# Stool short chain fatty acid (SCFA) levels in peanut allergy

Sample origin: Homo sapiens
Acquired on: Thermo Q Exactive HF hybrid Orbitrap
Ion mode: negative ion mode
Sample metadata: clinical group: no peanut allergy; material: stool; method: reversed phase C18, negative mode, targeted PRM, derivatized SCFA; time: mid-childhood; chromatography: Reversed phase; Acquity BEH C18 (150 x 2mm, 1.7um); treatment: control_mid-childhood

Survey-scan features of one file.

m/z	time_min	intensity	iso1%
253.0309	9.14	6.1e3	-
207.8780	9.14	5.4e3	-
201.9059	9.15	1.7e4	-
317.0436	9.15	5.5e3	-
292.0113	9.15	5.5e3	-
312.9734	9.15	8.7e3	-
234.1583	9.15	7.4e3	-
194.0568	9.15	6.8e3	-
387.0106	9.15	6.2e3	-
408.2248	9.16	1.5e4	-
343.0230	9.16	6.9e3	-
164.9963	9.16	6.2e3	-
311.0167	9.16	6.2e3	-
214.9941	9.16	6.0e3	-
334.9932	9.16	2.3e4	-
350.0978	9.16	1.1e4	-
477.0389	9.16	6.3e3	-
269.0260	9.16	5.7e3	-
385.0314	9.17	8.2e3	-
287.0128	9.17	6.7e3	-
332.9950	9.17	2.5e4	-
354.0406	9.17	1.1e4	-
361.0138	9.17	7.8e3	-
297.0172	9.17	7.4e3	-
379.0044	9.17	6.3e3	-
284.9971	9.18	9.9e3	-
333.0386	9.18	9.5e3	-
209.9188	9.18	8.4e3	-
186.8877	9.18	7.9e3	-
200.9194	9.18	6.2e3	-
275.9066	9.18	5.5e3	-
160.9349	9.18	2.0e4	-
356.9998	9.18	1.6e4	-
304.0921	9.18	1.0e4	-
199.0022	9.18	7.7e3	-
184.8954	9.18	5.7e3	-
230.7665	9.18	2.8e4	-
234.7618	9.18	2.5e4	-
339.1104	9.18	1.9e4	-
228.9637	9.18	1.0e4	-
186.9291	9.18	8.2e3	-
418.9971	9.18	7.5e3	-
454.2108	9.19	1.0e4	-
346.9979	9.19	7.0e3	-
176.9516	9.20	1.3e4	-
271.0216	9.20	2.2e4	-
235.0203	9.20	2.1e4	-
423.0087	9.20	9.8e3	-
345.0525	9.21	2.6e4	-
371.0154	9.21	2.5e4	-
351.0292	9.21	1.7e4	-
336.9936	9.21	2.8e4	-
423.1667	9.21	2.6e4	-
381.0198	9.21	2.4e4	-
279.0075	9.21	1.7e4	-
351.0455	9.22	2.8e4	-
321.1575	9.22	2.2e4	-
405.0175	9.22	2.0e4	-
284.1318	9.22	2.6e4	-
170.9869	9.22	2.1e4	-
268.9857	9.23	2.9e4	-
262.9926	9.23	2.7e4	-
233.0045	9.23	2.4e4	-
413.0261	9.23	2.1e4	-
185.9157	9.23	2.1e4	-
446.9071	9.23	2.1e4	-
216.9929	9.23	1.9e4	-
321.1772	9.23	1.9e4	-
345.0862	9.23	1.7e4	-
178.0505	9.23	1.6e4	-
252.9906	9.24	2.8e4	-
427.0417	9.24	2.8e4	-
421.8842	9.24	2.8e4	-
335.0141	9.24	2.5e4	-
354.0790	9.24	2.5e4	-
292.1648	9.24	2.3e4	-
202.9934	9.24	2.2e4	-
399.0104	9.24	2.0e4	-
487.1790	9.24	2.0e4	-
235.9906	9.24	1.9e4	-
362.0910	9.25	2.9e4	-
328.9043	9.25	2.6e4	-
182.8996	9.25	2.2e4	-
325.0872	9.25	2.1e4	-
212.9958	9.25	1.7e4	-
353.0249	9.26	2.3e4	-
237.0357	9.26	2.9e4	-
331.9331	9.26	2.5e4	-
445.0326	9.26	1.7e4	-
317.0072	9.27	2.1e4	-
250.9952	9.27	2.7e4	-
338.9890	9.27	2.2e4	-
168.0297	9.27	2.0e4	-
304.9872	9.27	1.9e4	-
201.9059	9.27	1.9e4	-
232.9321	9.27	1.6e4	-
185.0027	9.27	1.3e4	-
197.0757	9.28	2.0e4	-
152.9961	9.28	1.7e4	-
250.1452	9.28	1.2e4	-
254.9900	9.28	1.1e4	-
174.9969	9.28	8.9e3	-
371.0154	9.28	1.9e4	-
215.1289	9.28	1.7e4	-
300.9027	9.28	1.6e4	-
285.0011	9.28	1.4e4	-
184.8958	9.28	1.2e4	-
219.8454	9.28	1.1e4	-
230.9091	9.28	8.7e3	-
234.7618	9.29	2.7e4	-
176.8168	9.29	2.3e4	-
153.9326	9.29	1.5e4	-
242.9900	9.29	1.3e4	-
160.8414	9.29	1.0e4	-
234.9120	9.29	1.1e4	-
275.0817	9.29	1.1e4	-
233.9471	9.29	8.3e3	-
203.8443	9.29	7.6e3	-
387.0106	9.29	7.3e3	-
222.0885	9.29	5.6e3	-
288.9919	9.29	1.0e4	-
187.0184	9.29	8.7e3	-
236.7591	9.29	8.5e3	-
223.0977	9.30	2.4e4	-
235.8612	9.30	1.6e4	-
170.9869	9.30	1.2e4	-
277.8771	9.30	1.2e4	-
174.9971	9.30	9.1e3	-
264.9094	9.30	8.1e3	-
161.8934	9.30	7.5e3	-
234.1584	9.30	7.4e3	-
174.9145	9.30	6.6e3	-
249.9640	9.30	6.4e3	-
304.0920	9.30	1.6e4	-
354.0406	9.30	1.5e4	-
305.0075	9.30	1.2e4	-
154.9180	9.30	8.9e3	-
343.0232	9.30	8.4e3	-
162.8385	9.30	8.2e3	-
161.9130	9.30	7.8e3	-
193.9264	9.30	7.6e3	-
180.8126	9.30	6.7e3	-
236.9792	9.30	5.5e3	-
267.8485	9.31	2.1e4	-
335.8917	9.31	1.9e4	-
349.9381	9.31	1.8e4	-
279.9551	9.31	1.5e4	-
325.8628	9.31	1.2e4	-
449.0076	9.31	1.1e4	-
229.8745	9.31	1.0e4	-
327.9745	9.31	1.0e4	-
265.0310	9.31	9.6e3	-
267.9092	9.31	8.5e3	-
237.9249	9.31	8.3e3	-
175.9682	9.31	7.9e3	-
245.2307	9.31	1.5e4	-
245.0941	9.31	1.2e4	-
247.0201	9.31	1.0e4	-
226.9180	9.31	8.3e3	-
186.9291	9.31	6.7e3	-
235.8636	9.32	1.2e4	-
365.0045	9.32	7.7e3	-
230.9001	9.32	7.7e3	-
180.8992	9.32	7.6e3	-
275.9064	9.32	7.1e3	-
315.8338	9.32	1.2e4	-
224.9957	9.32	9.0e3	-
374.9907	9.32	8.5e3	-
318.8755	9.32	6.3e3	-
277.0115	9.32	5.4e3	-
207.1026	9.33	1.6e4	-
308.1258	9.33	9.9e3	-
257.0022	9.33	8.0e3	-
335.0542	9.33	6.8e3	-
326.1885	9.33	2.9e4	-
265.9111	9.33	1.6e4	-
199.8048	9.33	1.3e4	-
295.0216	9.33	7.2e3	-
262.9122	9.34	2.4e4	-
329.8391	9.34	1.1e4	-
225.1497	9.34	9.2e3	-
170.9867	9.34	8.2e3	-
322.8874	9.34	6.3e3	-
302.8995	9.34	8.0e3	-
226.9008	9.34	6.3e3	-
214.9940	9.34	6.3e3	-
350.9888	9.35	6.0e3	-
222.9111	9.35	5.9e3	-
195.8106	9.35	1.9e4	-
342.2140	9.35	1.5e4	-
172.8297	9.35	9.1e3	-
164.0459	9.35	6.9e3	-
171.0657	9.35	6.8e3	-
294.0106	9.35	5.6e3	-
292.9873	9.35	7.1e3	-
420.8421	9.36	1.1e4	-
340.2039	9.36	9.0e3	-
402.1871	9.36	1.3e4	-
174.9971	9.36	8.0e3	-
247.9240	9.36	7.6e3	-
153.8679	9.36	7.3e3	-
228.9637	9.36	7.1e3	-
447.0286	9.36	5.9e3	-
259.8564	9.36	5.5e3	-
322.9979	9.37	6.8e3	-
253.9554	9.37	1.7e4	-
164.9282	9.37	1.0e4	-
234.1583	9.37	6.5e3	-
443.0169	9.37	5.8e3	-
299.9196	9.38	1.2e4	-
298.8879	9.38	6.0e3	-
311.0169	9.38	5.8e3	-
367.0569	9.38	2.2e4	-
377.0860	9.38	1.8e4	-
259.8166	9.38	1.7e4	-
170.8327	9.38	1.5e4	-
165.8938	9.38	1.1e4	-
334.1416	9.38	9.6e3	-
249.0193	9.38	6.5e3	-
305.0035	9.38	6.3e3	-
225.0157	9.38	2.4e4	-
160.9349	9.38	1.8e4	-
355.0041	9.38	1.0e4	-
170.9868	9.38	9.0e3	-
230.9001	9.38	7.0e3	-
196.8851	9.38	6.7e3	-
158.8924	9.38	6.6e3	-
429.8605	9.38	6.4e3	-
200.9193	9.38	6.4e3	-
394.0760	9.39	1.9e4	-
403.0019	9.39	6.0e3	-
189.8887	9.39	5.5e3	-
193.9319	9.39	9.1e3	-
266.9903	9.39	8.9e3	-
249.0158	9.39	7.5e3	-
281.0260	9.39	6.3e3	-
208.9841	9.39	6.2e3	-
277.0115	9.39	5.6e3	-
199.9211	9.40	2.2e4	-
229.9012	9.40	6.0e3	-
173.8286	9.40	2.1e4	-
170.9863	9.40	9.0e3	-
419.0332	9.40	6.4e3	-
196.9216	9.41	1.6e4	-
311.8340	9.41	7.7e3	-
161.8934	9.41	7.2e3	-
314.8747	9.41	6.6e3	-
263.0156	9.41	6.4e3	-
168.8357	9.41	1.1e4	-
459.1281	9.41	9.1e3	-
191.0195	9.41	8.0e3	-
408.9927	9.41	7.7e3	-
292.9872	9.42	8.3e3	-
335.0541	9.42	7.7e3	-
219.9500	9.42	7.7e3	-
345.0386	9.42	8.3e3	-
201.9322	9.42	6.2e3	-
383.0520	9.42	5.9e3	-
308.1258	9.43	7.8e3	-
213.1040	9.43	1.9e4	-
293.8854	9.43	1.4e4	-
226.1107	9.43	8.7e3	-
267.0266	9.43	8.2e3	-
463.0787	9.43	7.5e3	-
173.0814	9.43	7.3e3	-
393.0201	9.43	6.5e3	-
214.9941	9.43	6.0e3	-
336.0765	9.44	1.1e4	-
162.8385	9.44	8.8e3	-
175.9682	9.44	6.8e3	-
209.9188	9.44	6.5e3	-
415.1382	9.45	2.5e4	-
190.8881	9.45	1.5e4	-
273.9189	9.45	9.5e3	-
317.8309	9.45	9.2e3	-
249.9642	9.45	8.2e3	-
352.9885	9.45	7.4e3	-
346.9980	9.45	7.3e3	-
215.0136	9.45	6.7e3	-
265.8514	9.45	2.7e4	-
227.1291	9.45	1.3e4	-
164.9283	9.45	1.1e4	-
184.8894	9.45	1.1e4	-
395.0154	9.45	8.3e3	-
350.8591	9.45	6.0e3	-
178.9933	9.45	1.2e4	-
228.9087	9.45	8.8e3	-
281.0258	9.45	8.3e3	-
330.8999	9.45	8.1e3	-
150.9462	9.45	7.7e3	-
423.0086	9.46	1.2e4	-
309.8570	9.46	1.1e4	-
333.0386	9.46	8.8e3	-
154.8978	9.46	8.7e3	-
379.0042	9.46	7.7e3	-
230.9091	9.46	7.4e3	-
429.0376	9.46	6.3e3	-
349.0135	9.46	2.7e4	-
356.9999	9.46	2.2e4	-
162.0190	9.46	1.2e4	-
403.0219	9.46	1.1e4	-
219.0085	9.46	1.0e4	-
399.0104	9.47	2.1e4	-
168.9888	9.47	1.6e4	-
176.8837	9.47	1.5e4	-
363.0294	9.47	1.4e4	-
199.0019	9.47	1.2e4	-
452.9239	9.48	2.1e4	-
374.9074	9.48	2.1e4	-
386.9905	9.48	1.9e4	-
232.9354	9.48	1.7e4	-
418.3085	9.48	2.6e4	-
212.9957	9.48	1.7e4	-
152.0458	9.49	2.8e4	-
303.1168	9.49	2.7e4	-
317.0233	9.49	2.5e4	-
385.1231	9.49	2.4e4	-
367.0204	9.49	1.8e4	-
348.0411	9.50	2.6e4	-
196.1168	9.50	2.5e4	-
417.0013	9.50	2.2e4	-
180.8991	9.50	1.5e4	-
415.0218	9.51	2.9e4	-
446.9068	9.51	2.8e4	-
286.1260	9.51	2.8e4	-
354.9843	9.51	2.5e4	-
271.0215	9.51	2.5e4	-
439.8893	9.51	2.4e4	-
323.1558	9.51	2.4e4	-
178.2551	9.51	1.6e4	-
192.9890	9.51	1.6e4	-
224.9990	9.52	2.6e4	-
367.0405	9.53	1.9e4	-
187.8885	9.53	1.2e4	-
150.9462	9.54	1.2e4	-
166.9263	9.54	1.1e4	-
334.9930	9.54	1.5e4	-
156.8941	9.54	1.3e4	-
219.0451	9.54	9.5e3	-
244.1543	9.54	1.8e4	-
279.9552	9.54	1.2e4	-
267.0102	9.54	1.2e4	-
235.8636	9.54	1.2e4	-
188.8873	9.54	1.2e4	-
184.8894	9.54	1.0e4	-
154.9275	9.54	8.5e3	-
168.0297	9.55	1.1e4	-
199.0000	9.55	1.0e4	-
321.0384	9.55	1.0e4	-
174.9966	9.55	7.1e3	-
154.9181	9.55	7.1e3	-
230.7666	9.55	2.7e4	-
234.7620	9.55	2.5e4	-
241.8923	9.55	1.4e4	-
299.0169	9.55	1.1e4	-
228.9637	9.55	9.7e3	-
365.1410	9.55	9.3e3	-
170.9869	9.55	9.2e3	-
393.0202	9.55	8.9e3	-
330.8999	9.55	8.1e3	-
234.7616	9.56	2.3e4	-
235.9907	9.56	1.5e4	-
162.0191	9.56	1.0e4	-
258.9164	9.56	9.9e3	-
174.9259	9.56	9.5e3	-
329.1271	9.56	8.8e3	-
262.9949	9.56	8.7e3	-
249.9641	9.56	7.0e3	-
259.9342	9.56	1.0e4	-
229.8745	9.56	9.8e3	-
251.0515	9.56	8.6e3	-
259.8564	9.56	7.9e3	-
176.9516	9.56	6.9e3	-
196.9468	9.57	9.8e3	-
236.7591	9.57	8.4e3	-
209.9189	9.57	7.9e3	-
383.0519	9.57	7.8e3	-
302.9916	9.57	7.7e3	-
269.0023	9.57	7.2e3	-
232.9353	9.57	1.1e4	-
287.9061	9.57	8.6e3	-
224.9957	9.58	7.0e3	-
226.9181	9.58	5.9e3	-
336.1764	9.58	1.7e4	-
227.1290	9.58	1.4e4	-
248.9996	9.58	1.0e4	-
199.0022	9.58	7.7e3	-
174.9146	9.58	7.4e3	-
316.9871	9.59	9.2e3	-
208.9842	9.59	7.5e3	-
243.9471	9.59	6.7e3	-
307.8755	9.59	6.1e3	-
387.0107	9.59	5.9e3	-
464.1472	9.59	2.1e4	-
343.9067	9.59	5.4e3	-
281.0259	9.59	5.4e3	-
242.1764	9.60	1.3e4	-
251.0151	9.60	1.0e4	-
262.9944	9.60	8.5e3	-
247.9241	9.60	8.4e3	-
